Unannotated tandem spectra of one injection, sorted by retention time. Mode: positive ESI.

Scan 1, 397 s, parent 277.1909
strong (>30%): 203.1190 259.1908 260.2940
medium (5-30%): 149.0336 165.1475 217.1500 219.1042 221.1439 241.1186 249.1865

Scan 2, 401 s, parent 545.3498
strong (>30%): 413.3966 485.2783 487.1876 527.3734 528.3021 532.8865
medium (5-30%): 195.1777 425.2989 447.2082 464.1778

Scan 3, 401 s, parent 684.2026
strong (>30%): 221.0844 341.0175 355.0699 359.0286 429.0882
medium (5-30%): 149.0448 225.0428 281.0509 285.0099 400.9844

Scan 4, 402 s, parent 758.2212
strong (>30%): 149.0448 221.0845 225.0430 281.0511 299.0619 341.0175 355.0698 359.0287 415.0369
medium (5-30%): 147.0655

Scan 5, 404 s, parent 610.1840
strong (>30%): 221.0843 355.0702
medium (5-30%): 149.0449 239.0950 266.9989 281.0513 285.0098 299.0620 400.9846 415.0368

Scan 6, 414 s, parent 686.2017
strong (>30%): 429.1545 430.1241 431.1331
medium (5-30%): 340.9791 355.1019 356.1682 357.0768
weak (<5%): 342.2021 343.0840

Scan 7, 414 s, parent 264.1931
strong (>30%): 264.1933
medium (5-30%): 150.0632 222.9764 246.1849
weak (<5%): 149.0597 184.0836 190.0959 190.1314 218.1266 246.1587

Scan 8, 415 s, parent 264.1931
strong (>30%): 150.0456 246.1530 247.1958
medium (5-30%): 149.0455 189.1749 190.1676 195.0450 204.0971 219.1588 229.1758

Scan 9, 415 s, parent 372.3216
strong (>30%): 286.0115 288.1711 327.1655 356.0700
medium (5-30%): 190.9706 201.2083 302.9158 326.1584 334.2340 355.3964

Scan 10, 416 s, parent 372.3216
strong (>30%): 288.1195 327.2383 354.2426 356.1011
medium (5-30%): 289.1641 309.2124 326.3243 328.2737 355.1664 357.1042

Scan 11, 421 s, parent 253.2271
strong (>30%): 217.0924 235.1442
medium (5-30%): 177.0957 193.0891 195.1480 197.1907 207.2354 211.0040 219.1327 236.1469

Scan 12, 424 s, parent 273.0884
strong (>30%): 213.1199 245.1633 255.2593
medium (5-30%): 185.0769 199.1292 207.2642 215.0789 217.2228 227.1287 231.2018

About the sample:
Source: Homo sapiens
MS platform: LTQ Orbitrap Velos
This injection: method: lipidomics, positive mode; material: Calu-3 2B4 cells; time: 3 hours; treatment: MERS-CoV expressing RFP infection
Dataset: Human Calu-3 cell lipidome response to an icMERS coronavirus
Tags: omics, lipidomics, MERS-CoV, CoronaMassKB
